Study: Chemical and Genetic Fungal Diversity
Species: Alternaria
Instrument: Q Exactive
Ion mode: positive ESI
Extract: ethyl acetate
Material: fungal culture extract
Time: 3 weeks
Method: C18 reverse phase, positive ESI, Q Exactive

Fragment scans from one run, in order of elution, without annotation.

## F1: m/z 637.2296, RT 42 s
vs (> 50 %): 315.1043 / 345.1146. s (20–50 %): 169.0468. m (5–20 %): 167.0312 / 199.0576 / 297.0939 / 313.0883 / 327.1042 / 346.1183. w (≤ 5 %): 316.1077.

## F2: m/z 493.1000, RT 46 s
vs (> 50 %): 287.0207. s (20–50 %): 230.9947 / 241.0159 / 317.0308. m (5–20 %): 184.9893 / 200.9836 / 218.9945 / 257.0105 / 259.0268 / 288.0234 / 299.0193 / 347.0382. w (≤ 5 %): 188.9839 / 202.9993 / 203.9711 / 229.0152 / 315.1055 / 316.0462.

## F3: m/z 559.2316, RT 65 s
vs (> 50 %): 205.0806 / 315.1045. s (20–50 %): 169.0466 / 267.1167 / 297.0941. m (5–20 %): 237.1068 / 315.0703. w (≤ 5 %): 279.2645 / 488.3496.

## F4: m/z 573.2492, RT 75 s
vs (> 50 %): 281.1327 / 315.1045. s (20–50 %): 297.0938. m (5–20 %): 169.0468 / 282.1345.

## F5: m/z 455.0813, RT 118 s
vs (> 50 %): 121.0282. s (20–50 %): 255.0859. m (5–20 %): 129.0545 / 218.9763 / 256.0904 / 259.0069 / 413.2652. w (≤ 5 %): 65.0384 / 122.0316.

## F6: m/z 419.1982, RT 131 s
vs (> 50 %): 205.0806 / 249.1067. m (5–20 %): 161.0544 / 237.1067 / 250.1096 / 419.1988. w (≤ 5 %): 139.0726 / 148.0616 / 193.0806.

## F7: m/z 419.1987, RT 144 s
vs (> 50 %): 205.0806 / 249.1067. m (5–20 %): 161.0543 / 237.1070 / 250.1087 / 419.2008.

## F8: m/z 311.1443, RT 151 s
vs (> 50 %): 249.1066. s (20–50 %): 179.0336 / 311.1457. m (5–20 %): 217.0806 / 250.1088 / 281.1325 / 293.2100. w (≤ 5 %): 173.0539 / 219.0959 / 226.0774 / 265.1055 / 287.0913.

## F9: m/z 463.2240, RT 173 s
vs (> 50 %): 249.1066. s (20–50 %): 205.0806. m (5–20 %): 237.1067 / 250.1096 / 463.2240.

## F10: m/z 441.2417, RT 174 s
vs (> 50 %): 165.0880 / 195.0986. s (20–50 %): 151.0724 / 153.0881 / 183.0986 / 441.2461. m (5–20 %): 124.0390 / 181.0830 / 196.1021 / 227.1247 / 268.0804 / 297.0934 / 345.1630. w (≤ 5 %): 116.1067 / 139.0724 / 163.0723 / 169.0475 / 295.0793.

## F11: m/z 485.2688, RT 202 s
vs (> 50 %): 151.0725 / 163.0724 / 195.0986 / 239.1247. s (20–50 %): 165.0881 / 183.0987 / 207.0986 / 209.1142 / 227.1248. m (5–20 %): 153.0881 / 177.0878 / 225.1091 / 253.1401 / 271.1512 / 338.1218 / 357.1641 / 389.1895 / 421.2149.

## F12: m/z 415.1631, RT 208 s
vs (> 50 %): 245.0692 / 263.0798. s (20–50 %): 227.0584 / 415.1592. m (5–20 %): 216.1226 / 246.0727 / 268.0853. w (≤ 5 %): 123.1166 / 264.0835 / 269.1351 / 286.0956 / 397.1853.

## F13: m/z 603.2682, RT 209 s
vs (> 50 %): 245.0692 / 415.1630. s (20–50 %): 263.0796. m (5–20 %): 88.9973 / 227.0579 / 268.0856 / 323.0494 / 324.0523 / 325.0620 / 416.1658. w (≤ 5 %): 151.0723 / 195.0990 / 235.0337 / 246.0729 / 279.0597 / 286.0970.

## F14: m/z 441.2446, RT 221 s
vs (> 50 %): 441.2459. s (20–50 %): 397.2549. m (5–20 %): 379.2446. w (≤ 5 %): 320.1906 / 323.2177 / 338.2013 / 351.2113 / 351.2492 / 369.1855 / 369.2234 / 378.2310 / 380.2478 / 382.1924 / 383.2011 / 396.2429 / 398.2586 / 423.2422.

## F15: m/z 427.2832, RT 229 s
vs (> 50 %): 249.1634 / 267.1739 / 409.2728 / 427.2800. s (20–50 %): 81.0698 / 85.0647 / 95.0489 / 113.0595 / 145.1009 / 157.1008 / 186.1124 / 279.2096 / 285.1840 / 351.2306 / 391.2625. m (5–20 %): 95.0853 / 250.1683 / 410.2783.

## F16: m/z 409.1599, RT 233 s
vs (> 50 %): 201.0180 / 232.0601 / 288.1227 / 324.1775 / 390.2243. s (20–50 %): 314.1019 / 391.2268. m (5–20 %): 175.0387 / 202.0212 / 220.0939 / 234.1098 / 270.1120 / 271.0956 / 286.1072 / 289.1261 / 318.1668 / 332.1125 / 392.2396.

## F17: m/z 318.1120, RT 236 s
vs (> 50 %): 272.0801. s (20–50 %): 290.0906. m (5–20 %): 254.0693 / 273.0837 / 295.0958. w (≤ 5 %): 236.0576.

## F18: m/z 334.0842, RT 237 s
vs (> 50 %): 270.0420 / 288.0525 / 293.0578. m (5–20 %): 130.0650 / 158.9736 / 252.0303 / 294.0610 / 311.0683 / 334.0844. w (≤ 5 %): 176.9842 / 271.0439 / 289.0550.

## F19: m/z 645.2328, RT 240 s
vs (> 50 %): 392.0657 / 448.1282. m (5–20 %): 336.0034 / 345.0154 / 393.0688 / 449.1316. w (≤ 5 %): 374.0552.

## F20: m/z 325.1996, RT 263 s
vs (> 50 %): 173.0594 / 325.1977. s (20–50 %): 109.0646 / 137.0595 / 289.1791. m (5–20 %): 81.0698 / 91.0541 / 93.0698 / 133.1009 / 135.1166 / 137.0958 / 145.0645 / 150.0910 / 151.1115 / 161.0958 / 179.1063 / 271.1691 / 307.1894.

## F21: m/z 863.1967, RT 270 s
vs (> 50 %): 311.0519 / 443.0938. m (5–20 %): 312.0552 / 444.0970.

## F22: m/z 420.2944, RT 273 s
vs (> 50 %): 289.0702. m (5–20 %): 177.0880 / 207.0987 / 297.1301 / 349.2364 / 367.2473 / 377.2291. w (≤ 5 %): 81.0698 / 95.0854 / 253.1410 / 283.1509 / 331.2256.

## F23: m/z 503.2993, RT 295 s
vs (> 50 %): 301.1793 / 425.2678 / 503.2964. s (20–50 %): 85.0637 / 95.0490 / 113.0595 / 149.0959 / 265.1584 / 283.1689 / 485.2904. m (5–20 %): 67.0534 / 131.0853 / 295.2046 / 302.1826 / 313.2158 / 407.2567 / 426.2701 / 443.2789.

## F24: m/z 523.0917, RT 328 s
vs (> 50 %): 467.0291 / 523.0922. m (5–20 %): 362.0077 / 411.0140 / 466.0206 / 468.0316. w (≤ 5 %): 273.0754 / 345.0048 / 346.0128 / 363.0146 / 397.0237 / 402.0399 / 424.0110 / 428.0170 / 439.0332 / 481.2528 / 481.2945 / 482.2566.

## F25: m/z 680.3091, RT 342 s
vs (> 50 %): 465.1312 / 609.2604. s (20–50 %): 412.1561 / 680.3088. m (5–20 %): 270.0421 / 288.0527 / 336.0760 / 364.0711 / 391.0548 / 421.1410 / 438.1436 / 440.1893 / 442.2037 / 447.1180 / 466.1338 / 483.2044 / 610.2632 / 637.2917.

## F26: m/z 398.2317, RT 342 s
vs (> 50 %): 210.1122 / 370.2370 / 398.2287. s (20–50 %): 84.0443 / 105.0698 / 135.0438 / 161.1322 / 166.0860 / 168.1017 / 173.1322 / 177.0521 / 200.0915 / 227.1791 / 245.1510 / 253.1947 / 354.2054. m (5–20 %): 81.0698 / 147.1166.

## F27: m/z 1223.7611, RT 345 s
vs (> 50 %): 616.3658 / 630.3810. m (5–20 %): 617.3688 / 631.3843.

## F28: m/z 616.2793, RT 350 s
vs (> 50 %): 419.1750. m (5–20 %): 420.1784.

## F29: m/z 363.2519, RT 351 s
vs (> 50 %): 99.0803 / 123.0439 / 363.2564. s (20–50 %): 71.0855 / 81.0698 / 85.0647 / 95.0490 / 95.0854 / 109.1010 / 123.0802 / 155.0700 / 209.1897 / 235.1320 / 265.1435 / 313.2158 / 345.2427. m (5–20 %): 107.0853 / 203.1066.

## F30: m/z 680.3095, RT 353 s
vs (> 50 %): 465.1310 / 609.2602. s (20–50 %): 412.1562 / 637.2916 / 680.3101. m (5–20 %): 270.0417 / 288.0525 / 336.0761 / 364.0712 / 421.1411 / 438.1431 / 440.1878 / 442.2029 / 447.1192 / 448.1264 / 466.1334 / 483.2059 / 610.2634.

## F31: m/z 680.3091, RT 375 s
vs (> 50 %): 465.1310 / 609.2602. s (20–50 %): 412.1561 / 637.2917 / 680.3088. m (5–20 %): 147.1166 / 270.0417 / 288.0524 / 336.0756 / 364.0708 / 391.0544 / 421.1409 / 438.1431 / 440.1888 / 442.2034 / 447.1184 / 466.1336 / 610.2632.

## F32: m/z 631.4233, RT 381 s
vs (> 50 %): 335.1886. s (20–50 %): 281.1420 / 353.1992 / 376.2150. m (5–20 %): 263.1313 / 304.1577 / 317.1781 / 336.1920. w (≤ 5 %): 377.2184.

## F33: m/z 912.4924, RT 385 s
vs (> 50 %): 412.1563 / 484.2136 / 502.2239. s (20–50 %): 410.1403 / 430.1677 / 501.2162 / 525.2402 / 841.4422 / 912.4921. m (5–20 %): 408.1240 / 412.2797 / 413.1609 / 440.1876 / 465.1314 / 485.2195 / 697.3149 / 769.3829 / 869.4743.

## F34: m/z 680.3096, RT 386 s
vs (> 50 %): 465.1310 / 609.2603. s (20–50 %): 412.1561 / 637.2916 / 680.3094. m (5–20 %): 147.1166 / 270.0418 / 288.0524 / 336.0758 / 364.0708 / 421.1410 / 438.1435 / 440.1885 / 442.2035 / 447.1180 / 466.1340 / 483.2057 / 610.2633.

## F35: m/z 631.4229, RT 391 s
vs (> 50 %): 335.1886. s (20–50 %): 317.1776 / 353.1992 / 358.2045. m (5–20 %): 336.1921 / 376.2148. w (≤ 5 %): 318.1807 / 359.2081 / 494.2165 / 595.4014.

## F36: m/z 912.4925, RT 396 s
vs (> 50 %): 412.1562 / 484.2134 / 502.2239. s (20–50 %): 410.1400 / 430.1668 / 501.2167 / 525.2403 / 841.4410 / 912.4929. m (5–20 %): 412.2810 / 413.1599 / 440.1870 / 465.1310 / 485.2182 / 697.3112 / 769.3847 / 842.4445 / 869.4750.

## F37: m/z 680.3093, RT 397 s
vs (> 50 %): 465.1309 / 609.2601. s (20–50 %): 412.1561 / 680.3094. m (5–20 %): 147.1165 / 270.0420 / 288.0524 / 336.0761 / 364.0712 / 391.0542 / 421.1412 / 438.1433 / 440.1883 / 442.2034 / 447.1177 / 466.1341 / 610.2635 / 637.2916.

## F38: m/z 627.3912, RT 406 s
vs (> 50 %): 333.1727 / 351.1835 / 627.3917. s (20–50 %): 369.1941 / 374.1995. m (5–20 %): 352.1866 / 392.2099. w (≤ 5 %): 334.1762 / 370.1970 / 375.2030.

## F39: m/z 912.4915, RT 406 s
vs (> 50 %): 412.1562 / 484.2136 / 502.2239. s (20–50 %): 410.1405 / 430.1667 / 501.2168 / 525.2404 / 841.4417 / 912.4927. m (5–20 %): 408.1243 / 440.1874 / 465.1307 / 483.2054 / 485.2190 / 697.3117 / 769.3851 / 842.4445 / 869.4738.

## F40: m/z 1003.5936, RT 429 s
vs (> 50 %): 465.1309 / 609.2601 / 680.3093. s (20–50 %): 412.1559 / 637.2916. m (5–20 %): 336.0758 / 364.0709 / 421.1408 / 438.1434 / 440.1880 / 442.2026 / 447.1169 / 463.1492 / 466.1337 / 483.2059 / 485.2225 / 610.2634 / 681.3123.

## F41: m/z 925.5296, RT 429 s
vs (> 50 %): 474.2580. m (5–20 %): 229.0682 / 273.0580 / 475.2612. w (≤ 5 %): 430.2315 / 456.2477.

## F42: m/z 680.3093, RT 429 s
vs (> 50 %): 465.1310 / 609.2603. s (20–50 %): 412.1561 / 438.1435 / 637.2918 / 680.3094. m (5–20 %): 270.0418 / 288.0522 / 336.0757 / 364.0713 / 421.1412 / 440.1884 / 442.2034 / 447.1180 / 448.1267 / 466.1339 / 483.2054 / 610.2633.

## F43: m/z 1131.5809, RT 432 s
vs (> 50 %): 412.1559 / 484.2132 / 502.2238 / 841.4400 / 912.4917 / 1131.5789. s (20–50 %): 430.1664 / 465.1304 / 501.2167 / 525.2402 / 609.2662 / 697.3109 / 769.3849 / 869.4739 / 913.4939. m (5–20 %): 410.1393 / 440.1874 / 485.2197.

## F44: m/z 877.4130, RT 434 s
vs (> 50 %): 392.0653 / 438.1434 / 448.1279 / 465.1311 / 609.2596 / 680.3088. s (20–50 %): 336.0749 / 364.0712 / 412.1562 / 483.2056 / 637.2903 / 662.2997 / 681.3085. m (5–20 %): 392.1387 / 421.1414 / 466.1341 / 607.2452 / 610.2621.

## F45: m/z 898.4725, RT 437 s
vs (> 50 %): 398.1405 / 412.1567 / 465.1310 / 470.1974 / 484.2137 / 486.2522 / 609.2606 / 680.3098 / 827.4277 / 898.4765. s (20–50 %): 432.2042 / 468.2413 / 487.2563 / 488.2086 / 502.2239 / 509.2681 / 511.2244 / 637.2907.

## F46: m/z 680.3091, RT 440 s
vs (> 50 %): 465.1309 / 609.2601. s (20–50 %): 412.1560 / 438.1434 / 610.2631 / 637.2916 / 680.3093. m (5–20 %): 270.0418 / 288.0523 / 336.0757 / 364.0709 / 421.1410 / 440.1881 / 442.2032 / 447.1179 / 448.1269 / 466.1338 / 483.2054.

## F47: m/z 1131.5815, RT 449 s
vs (> 50 %): 412.1561 / 484.2136 / 502.2239 / 841.4417 / 912.4922 / 1131.5793. s (20–50 %): 430.1667 / 465.1311 / 501.2174 / 525.2404 / 609.2626 / 697.3117 / 769.3845 / 913.4951. m (5–20 %): 410.1407 / 440.1878 / 485.2192 / 869.4735.

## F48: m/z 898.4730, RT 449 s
vs (> 50 %): 398.1407 / 412.1562 / 465.1312 / 470.1977 / 484.2138 / 486.2522 / 609.2603 / 680.3096 / 827.4274 / 898.4758. s (20–50 %): 468.2406 / 488.2073 / 501.2188 / 502.2244 / 511.2249 / 637.2907 / 683.2964 / 855.4598.

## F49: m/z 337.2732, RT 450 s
vs (> 50 %): 67.0542 / 69.0699 / 81.0698 / 95.0854. s (20–50 %): 55.0545 / 57.0337 / 83.0854 / 93.0697 / 97.1010 / 109.1010 / 121.1010 / 123.1166. m (5–20 %): 79.0541 / 107.0853 / 119.0854 / 133.1010 / 135.1166 / 263.2365.

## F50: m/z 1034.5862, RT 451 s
vs (> 50 %): 465.1309 / 609.2601 / 680.3093. s (20–50 %): 412.1560 / 637.2919. m (5–20 %): 364.0704 / 421.1410 / 438.1436 / 440.1886 / 442.2025 / 447.1180 / 463.1485 / 466.1333 / 483.2052 / 485.2222 / 610.2630 / 638.2956 / 681.3127.

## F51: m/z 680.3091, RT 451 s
vs (> 50 %): 465.1308 / 609.2600. s (20–50 %): 412.1559 / 438.1433 / 637.2916 / 680.3091. m (5–20 %): 270.0417 / 288.0522 / 336.0757 / 364.0710 / 421.1408 / 440.1880 / 442.2026 / 447.1185 / 448.1267 / 466.1335 / 483.2058 / 610.2628.

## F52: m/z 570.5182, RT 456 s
vs (> 50 %): 200.1642 / 570.5190. m (5–20 %): 182.1537 / 201.1676 / 354.3359. w (≤ 5 %): 72.0807 / 89.0595 / 98.0599 / 529.2043.

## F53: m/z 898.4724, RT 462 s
vs (> 50 %): 398.1406 / 412.1570 / 465.1309 / 470.1979 / 484.2140 / 486.2523 / 488.2076 / 502.2245 / 609.2599 / 680.3095 / 827.4266 / 898.4758. s (20–50 %): 416.1517 / 468.2413 / 509.2681 / 511.2245 / 525.2405 / 683.2968.

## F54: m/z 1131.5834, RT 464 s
vs (> 50 %): 412.1561 / 484.2132 / 502.2240 / 841.4410 / 912.4918 / 1131.5793. s (20–50 %): 430.1667 / 465.1309 / 501.2165 / 525.2402 / 697.3116 / 769.3843 / 913.4951. m (5–20 %): 410.1400 / 440.1868 / 485.2188 / 609.2641 / 869.4731.

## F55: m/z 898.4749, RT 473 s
vs (> 50 %): 398.1405 / 412.1573 / 465.1307 / 470.1978 / 484.2137 / 488.2079 / 502.2243 / 609.2599 / 680.3091 / 827.4265 / 898.4769. s (20–50 %): 487.1986 / 501.2176 / 511.2238 / 525.2405 / 683.2966 / 755.3685 / 855.4575.

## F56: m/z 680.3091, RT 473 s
vs (> 50 %): 465.1308 / 609.2600. s (20–50 %): 412.1559 / 438.1433 / 610.2632 / 637.2912 / 680.3090. m (5–20 %): 270.0417 / 288.0520 / 336.0759 / 364.0706 / 421.1410 / 440.1883 / 442.2026 / 447.1180 / 448.1266 / 466.1336 / 483.2057.

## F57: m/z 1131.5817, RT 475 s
vs (> 50 %): 412.1561 / 484.2134 / 502.2240 / 841.4411 / 912.4916 / 1131.5801. s (20–50 %): 430.1665 / 465.1310 / 501.2166 / 525.2403 / 697.3115 / 769.3834 / 913.4948. m (5–20 %): 410.1396 / 485.2185 / 609.2609 / 842.4440 / 869.4734.

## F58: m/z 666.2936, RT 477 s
vs (> 50 %): 451.1153 / 595.2453. s (20–50 %): 398.1404 / 424.1280 / 623.2755 / 666.2944. m (5–20 %): 147.1166 / 189.1272 / 270.0419 / 288.0521 / 407.1258 / 412.1565 / 426.1739 / 433.1018 / 434.1109 / 452.1181 / 596.2485 / 648.2833.

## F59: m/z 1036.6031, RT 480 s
vs (> 50 %): 465.1309 / 609.2599 / 680.3093. s (20–50 %): 412.1559 / 637.2916. m (5–20 %): 336.0755 / 364.0708 / 421.1409 / 438.1436 / 440.1878 / 442.2032 / 447.1181 / 453.1832 / 466.1333 / 483.2059 / 610.2632 / 662.2983 / 681.3118.

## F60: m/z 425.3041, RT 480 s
vs (> 50 %): 69.0699 / 83.0854 / 407.2931 / 425.3005. s (20–50 %): 57.0701 / 81.0698 / 95.0854 / 107.0855 / 123.1166 / 189.0908 / 202.1071 / 231.1378 / 255.1740 / 283.1689 / 287.2000 / 301.1792 / 326.2684. m (5–20 %): 220.1692.
